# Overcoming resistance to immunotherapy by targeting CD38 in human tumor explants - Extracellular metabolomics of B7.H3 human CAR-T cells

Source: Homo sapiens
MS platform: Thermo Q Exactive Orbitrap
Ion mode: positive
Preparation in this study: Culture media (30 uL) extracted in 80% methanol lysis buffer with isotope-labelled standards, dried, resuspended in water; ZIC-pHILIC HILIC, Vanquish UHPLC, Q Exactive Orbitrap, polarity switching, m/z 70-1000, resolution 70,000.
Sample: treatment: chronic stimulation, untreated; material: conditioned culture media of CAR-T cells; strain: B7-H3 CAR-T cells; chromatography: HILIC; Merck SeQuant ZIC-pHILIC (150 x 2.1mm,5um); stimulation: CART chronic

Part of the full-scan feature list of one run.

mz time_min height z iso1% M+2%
176.056 10.32 1.5e6 - - -
166.077 10.32 1.5e6 - - -
166.014 10.32 5.2e5 - - -
166.083 10.32 4.0e5 - - -
245.113 10.34 5.7e5 - - -
294.130 10.34 5.0e5 - - -
247.129 10.34 4.7e5 - - -
205.082 10.36 3.8e6 1 8 -
302.098 10.36 1.8e6 1 13 -
305.146 10.36 8.4e5 - - -
304.187 10.36 7.0e5 - - -
320.109 10.36 6.8e5 - - -
332.109 10.36 6.5e5 - - -
320.035 10.36 5.0e5 - - -
206.114 10.36 5.0e5 - - -
109.101 10.36 4.7e5 - - -
279.155 10.36 4.3e5 - - -
262.038 10.38 1.9e6 1 10 -
278.124 10.38 5.6e5 - - -
185.056 10.38 3.6e5 - - -
248.124 10.40 1.6e6 1 12 -
360.150 10.40 1.3e6 1 14 -
194.118 10.40 7.2e5 - - -
364.122 10.40 4.5e5 - - -
316.125 10.40 4.0e5 - - -
342.140 10.42 6.1e5 - - -
170.056 10.42 5.8e5 - - -
116.071 10.44 3.2e6 - - -
172.133 10.44 2.3e6 - - -
144.982 10.44 8.5e5 - - -
188.067 10.44 4.7e5 - - -
104.071 10.46 3.9e6 - - -
190.108 10.46 1.3e6 - - -
338.119 10.46 1.2e6 - - -
303.082 10.46 9.4e5 - - -
236.077 10.46 5.8e5 - - -
235.057 10.46 5.0e5 - - -
247.093 10.46 4.4e5 - - -
289.151 10.46 4.2e5 - - -
298.053 10.48 2.8e6 1 9 10
191.067 10.48 1.4e6 - - -
292.142 10.48 1.3e6 - - -
258.061 10.48 7.2e5 - - -
215.114 10.48 6.8e5 - - -
173.056 10.48 5.9e5 - - -
192.051 10.48 5.3e5 - - -
255.009 10.48 4.7e5 - - -
268.103 10.48 3.8e5 - - -
257.077 10.48 3.8e5 - - -
303.130 10.48 3.7e5 - - -
210.061 10.49 6.9e5 - - -
318.130 10.49 4.1e5 - - -
275.087 10.51 2.8e6 1 12 -
74.024 10.51 5.7e5 - - -
155.107 10.51 3.6e5 - - -
231.098 10.53 3.0e6 1 12 -
317.146 10.53 1.1e6 - - -
278.987 10.55 2.8e6 1 9 14
172.108 10.55 1.2e6 - - -
284.995 10.55 9.5e5 - - -
261.156 10.55 7.0e5 - - -
307.161 10.55 4.2e5 - - -
304.027 10.57 9.3e5 - - -
503.024 10.57 5.4e5 - - -
235.093 10.59 3.8e6 1 8 -
151.984 10.59 2.1e6 - - -
120.011 10.59 1.7e6 - - -
88.076 10.59 1.3e6 - - -
127.050 10.59 8.6e5 - - -
285.021 10.59 8.5e5 - - -
245.023 10.59 7.3e5 - - -
481.056 10.59 7.0e5 - - -
153.999 10.59 5.6e5 - - -
211.119 10.59 4.8e5 - - -
187.072 10.59 3.9e5 - - -
309.129 10.61 1.9e6 1 14 -
319.161 10.61 1.3e6 - - -
318.202 10.61 1.3e6 1 17 -
195.026 10.61 9.1e5 - - -
251.041 10.61 6.2e5 - - -
177.999 10.61 6.2e5 - - -
168.138 10.61 5.6e5 - - -
248.042 10.61 3.8e5 - - -
224.004 10.61 3.6e5 - - -
278.087 10.63 2.6e6 1 11 -
296.098 10.63 2.4e6 1 11 -
327.140 10.63 4.9e5 - - -
293.098 10.65 1.6e6 - - -
262.103 10.65 1.4e6 - - -
331.125 10.65 5.6e5 - - -
206.066 10.65 5.1e5 - - -
337.089 10.65 5.0e5 - - -
212.056 10.65 4.9e5 - - -
656.885 10.69 8.8e5 - - -
176.962 10.69 5.9e5 - - -
201.051 10.69 4.2e5 - - -
203.007 10.71 9.6e5 - - -
314.108 10.72 3.2e6 1 12 -
357.934 10.72 1.2e6 1 14 12
112.039 10.72 9.5e5 - - -
276.155 10.72 6.4e5 - - -
300.984 10.72 6.0e5 - - -
336.894 10.74 2.7e6 1 4 -
98.984 10.74 1.2e6 - - -
433.888 10.74 9.9e5 - - -
400.901 10.76 1.2e6 - - -
256.928 10.76 9.7e5 - - -
140.011 10.76 5.4e5 - - -
414.885 10.78 1.9e6 1 14 11
122.027 10.78 1.9e6 - - -
218.125 10.80 3.7e6 1 7 -
438.843 10.80 1.7e6 - - -
174.040 10.80 6.2e5 - - -
540.835 10.80 4.1e5 - - -
143.045 10.82 2.2e6 - - -
148.043 10.82 7.6e5 - - -
145.061 10.82 7.0e5 - - -
207.061 10.84 8.6e5 - - -
152.034 10.84 4.2e5 - - -
335.074 10.86 7.7e5 - - -
146.027 10.86 5.0e5 - - -
358.876 10.86 3.7e5 - - -
313.052 10.88 2.5e6 1 9 8
309.129 10.88 1.8e6 - - -
223.075 10.88 1.2e6 - - -
142.948 10.88 9.3e5 - - -
244.045 10.88 6.4e5 - - -
166.086 10.88 6.1e5 - - -
460.825 10.88 3.9e5 - - -
347.072 10.90 2.0e6 1 14 -
339.104 10.90 1.8e6 1 13 -
239.139 10.90 1.5e6 - - -
280.066 10.90 1.2e6 - - -
365.083 10.90 1.1e6 1 13 -
150.055 10.90 3.8e5 - - -
248.114 10.94 4.2e5 - - -
198.098 10.94 3.9e5 - - -
263.124 10.96 1.5e6 1 12 -
279.082 10.96 9.3e5 - - -
203.053 10.96 4.4e5 - - -
230.114 10.98 1.3e6 - - -
245.077 10.98 8.1e5 - - -
194.085 10.98 7.3e5 - - -
295.150 10.98 5.5e5 - - -
495.221 10.98 5.1e5 - - -
293.145 10.98 3.6e5 - - -
318.093 10.99 1.2e6 1 17 -
228.050 10.99 4.0e5 - - -
471.219 11.01 2.6e6 1 21 -
340.087 11.01 1.6e6 - - -
525.222 11.01 1.1e6 - - -
353.119 11.01 8.1e5 1 19 -
261.072 11.01 6.7e5 - - -
288.083 11.01 6.6e5 - - -
219.006 11.01 4.5e5 - - -
258.110 11.03 3.6e5 - - -
317.146 11.05 5.7e5 - - -
257.125 11.05 5.0e5 - - -
187.119 11.05 4.2e5 - - -
247.104 11.07 1.7e6 1 11 -
519.124 11.07 1.5e6 1 13 -
521.113 11.07 1.0e6 - - -
217.130 11.07 8.1e5 - - -
301.150 11.07 7.0e5 - - -
291.166 11.07 6.9e5 - - -
337.211 11.07 6.1e5 - - -
353.167 11.07 6.0e5 - - -
340.666 11.07 5.9e5 - - -
216.123 11.07 3.9e5 - - -
341.164 11.09 2.8e6 2 29 -
457.131 11.09 2.0e6 1 13 -
415.149 11.09 9.3e5 - - -
260.113 11.09 8.9e5 - - -
257.161 11.09 8.8e5 - - -
245.125 11.09 6.6e5 - - -
362.173 11.09 6.3e5 - - -
84.292 11.09 6.1e5 - - -
198.113 11.09 4.7e5 - - -
363.168 11.11 2.5e6 1 14 -
440.150 11.11 2.4e6 - - -
175.119 11.11 2.4e6 - - -
359.154 11.11 2.2e6 1 20 -
548.261 11.11 1.6e6 1 23 -
203.114 11.11 7.8e5 - - -
275.171 11.11 5.9e5 - - -
278.124 11.11 4.9e5 - - -
265.112 11.11 4.3e5 - - -
130.098 11.13 3.4e6 - - -
333.140 11.13 4.3e5 - - -
158.093 11.13 4.1e5 - - -
173.092 11.15 6.3e5 - - -
110.071 11.17 7.6e5 - - -
336.160 11.17 6.5e5 - - -
305.146 11.17 5.1e5 - - -
83.061 11.19 3.6e6 - - -
110.060 11.19 1.3e6 - - -
130.086 11.19 1.2e6 - - -
111.044 11.19 9.2e5 - - -
291.155 11.19 6.7e5 - - -
553.181 11.19 6.5e5 - - -
331.148 11.19 4.3e5 - - -
260.088 11.19 3.9e5 - - -
314.108 11.21 9.5e5 - - -
231.061 11.21 4.6e5 - - -
265.104 11.21 4.2e5 - - -
346.161 11.21 3.9e5 - - -
274.056 11.22 1.5e6 1 12 -
206.114 11.22 7.8e5 - - -
295.114 11.22 4.5e5 - - -
130.123 11.22 3.6e5 - - -
210.061 11.24 2.6e6 - - -
315.153 11.24 2.5e6 1 10 -
130.159 11.24 2.1e6 1 11 -
291.083 11.24 3.8e5 - - -
362.070 11.24 3.8e5 - - -
364.098 11.24 3.6e5 - - -
112.087 11.26 3.0e6 1 6 -
104.071 11.26 2.8e6 - - -
145.097 11.26 2.6e6 1 9 -
323.156 11.26 1.6e6 1 14 -
127.087 11.26 1.5e6 - - -
158.129 11.26 6.9e5 - - -
172.108 11.26 6.3e5 - - -
202.180 11.26 5.9e5 - - -
291.130 11.28 3.9e6 1 9 -
240.146 11.28 1.2e6 - - -
252.993 11.28 7.7e5 - - -
203.160 11.28 6.7e5 - - -
70.065 11.28 6.4e5 - - -
181.009 11.28 5.7e5 - - -
157.080 11.30 3.7e5 - - -
138.055 11.32 9.3e5 - - -
365.083 11.32 5.9e5 - - -
204.148 11.34 1.3e6 - - -
300.108 11.36 7.5e5 - - -
203.159 11.38 5.5e5 - - -
299.037 11.42 6.9e5 - - -
127.039 11.44 8.8e5 - - -
258.061 11.44 7.7e5 - - -
225.016 11.44 6.4e5 - - -
221.150 11.44 5.3e5 - - -
261.037 11.44 4.2e5 - - -
283.019 11.46 8.8e5 - - -
236.124 11.46 8.8e5 - - -
434.107 11.46 7.7e5 - - -
243.027 11.46 5.3e5 - - -
247.056 11.48 6.0e5 - - -
474.089 11.48 5.3e5 1 31 -
452.082 11.48 4.4e5 - - -
329.048 11.51 6.4e5 - - -
341.047 11.53 5.7e5 - - -
295.094 11.55 1.9e6 - - -
381.065 11.55 5.5e5 - - -
145.061 11.57 9.3e5 - - -
464.130 11.61 9.0e5 1 21 -
234.077 11.63 6.2e5 - - -
276.156 11.65 9.3e5 1 15 -
346.088 11.69 3.6e5 - - -
173.104 11.75 1.3e6 1 6 -
192.051 11.75 6.7e5 - - -
293.102 11.75 5.5e5 - - -
262.139 11.75 4.1e5 - - -
291.155 11.77 7.4e5 1 16 -
331.148 11.81 4.9e5 1 18 -
310.169 11.83 2.7e6 1 14 -
273.145 11.83 5.5e5 - - -
364.099 11.85 1.8e6 1 14 3
201.984 11.90 1.4e6 - - -
238.038 11.90 4.7e5 1 9 -
347.072 11.92 1.1e6 1 15 -
147.113 11.92 9.7e5 1 8 -
307.077 11.94 1.0e6 1 14 -
320.109 11.96 4.1e5 1 15 -
619.167 11.98 2.5e6 1 19 9
82.014 11.98 4.3e5 1 11 13
164.067 12.00 2.5e6 1 5 15
195.025 12.00 2.3e6 1 10 14
141.051 12.00 7.2e5 1 10 13
124.041 12.00 5.9e5 - - -
236.052 12.00 4.5e5 - - -
142.939 12.12 8.4e5 - - -
657.236 12.12 6.1e5 1 33 -
249.072 12.12 6.1e5 1 8 -
262.888 12.12 5.0e5 - - -
292.103 12.16 5.0e5 1 11 -
201.040 12.18 5.8e5 1 9 -
202.997 12.18 4.4e5 - - -
133.028 12.20 5.5e5 - - -
248.022 12.20 3.8e5 - - -
137.983 12.22 4.6e5 - - -
244.024 12.22 4.2e5 - - -
353.998 12.24 7.1e5 1 17 18
274.092 12.26 1.2e6 1 11 -
312.971 12.26 4.5e5 1 19 14
297.057 12.28 1.4e6 1 17 15
256.030 12.28 1.3e6 1 11 13
274.041 12.28 4.8e5 1 15 14
404.026 12.32 5.2e5 1 10 -
215.016 12.36 9.6e5 1 7 -
163.108 12.43 6.2e5 - - -
315.152 12.45 1.4e6 1 10 -
191.139 12.45 1.2e6 1 9 -
155.079 12.47 8.0e5 - - -
116.067 12.47 5.5e5 - - -
70.065 12.49 3.4e6 1 7 -
230.114 12.49 4.1e5 - - -
265.187 12.49 4.0e5 - - -
177.087 12.51 5.3e5 - - -
123.055 12.51 5.1e5 - - -
344.185 12.51 4.8e5 1 18 -
255.098 12.51 4.5e5 - - -
157.097 12.51 4.4e5 - - -
177.061 12.53 1.1e6 1 5 -
133.092 12.53 5.5e5 - - -
116.066 12.55 5.7e5 - - -
133.093 12.55 3.8e5 - - -
134.094 12.57 5.7e5 - - -
130.159 12.59 1.4e6 - - -
189.135 12.61 2.8e6 1 8 -
240.146 12.61 5.7e5 1 14 -
319.077 12.61 4.1e5 - - -
100.087 12.67 2.1e6 - - -
130.159 12.67 1.7e6 - - -
289.151 12.67 5.4e5 - - -
144.102 12.79 7.0e5 1 10 -
130.086 12.80 3.2e6 1 6 -
142.948 12.84 3.6e5 - - -
203.103 12.86 5.7e5 - - -
251.124 12.92 7.4e5 - - -
128.954 12.92 4.5e5 - - -
203.151 12.94 8.7e5 1 9 -
309.079 12.98 4.8e5 - - -
130.159 13.06 1.9e6 - - -
130.050 13.06 1.5e6 - - -
319.161 13.10 1.6e6 - - -
229.130 13.14 4.5e5 - - -
104.071 13.20 2.0e6 1 6 -
129.102 13.28 1.1e6 - - -
325.161 13.28 1.0e6 - - -
165.088 13.28 5.0e5 - - -
118.086 13.30 3.8e6 - - -
145.061 13.30 2.7e6 1 5 -
114.092 13.30 1.9e6 - - -
290.124 13.30 7.7e5 - - -
487.214 13.30 7.5e5 1 21 -
189.135 13.35 1.1e6 - - -
130.050 13.35 9.3e5 - - -
110.071 13.35 6.3e5 - - -
168.139 13.35 4.2e5 - - -
246.181 13.37 3.9e6 1 11 -
337.172 13.37 2.2e6 - - -
144.066 13.37 1.2e6 - - -
234.077 13.37 8.4e5 - - -
129.582 13.37 6.4e5 - - -
152.047 13.37 6.3e5 - - -
144.982 13.37 5.3e5 - - -
147.106 13.39 1.4e6 - - -
130.081 13.41 8.7e5 - - -
130.105 13.41 4.3e5 - - -
130.079 13.41 3.6e5 - - -
147.064 13.43 6.2e5 - - -
714.893 13.43 3.9e5 - - -
779.610 13.43 3.7e5 - - -
714.726 13.45 7.2e5 - - -
149.120 13.45 5.5e5 - - -
101.071 13.47 2.2e6 - - -
130.081 13.47 1.1e6 - - -
147.104 13.47 6.6e5 - - -
130.090 13.49 1.1e6 - - -
293.218 13.49 8.1e5 - - -
132.091 13.49 7.1e5 - - -
101.107 13.49 6.4e5 - - -
194.085 13.49 5.9e5 - - -
714.643 13.49 5.8e5 - - -
779.699 13.49 5.7e5 - - -
210.109 13.49 5.5e5 - - -
99.092 13.49 5.1e5 - - -
169.095 13.51 2.4e6 1 7 -
116.071 13.51 2.2e6 - - -
191.103 13.51 1.1e6 - - -
214.091 13.51 9.4e5 - - -
207.051 13.51 4.3e5 - - -
130.047 13.51 3.9e5 - - -
136.100 13.51 3.8e5 - - -
90.095 13.53 4.5e5 - - -
137.117 13.53 3.8e5 - - -
191.077 13.55 2.8e6 1 8 -
147.119 13.55 2.1e6 - - -
359.164 13.55 8.3e5 - - -
714.810 13.55 6.7e5 - - -
582.274 13.55 6.6e5 1 27 -
131.084 13.55 6.4e5 - - -
251.135 13.55 4.9e5 - - -
102.091 13.55 4.0e5 - - -
148.110 13.57 2.6e6 - - -
147.108 13.57 2.0e6 - - -
133.097 13.57 1.3e6 - - -
147.121 13.57 9.3e5 - - -
315.188 13.57 7.8e5 - - -
154.124 13.57 7.5e5 - - -
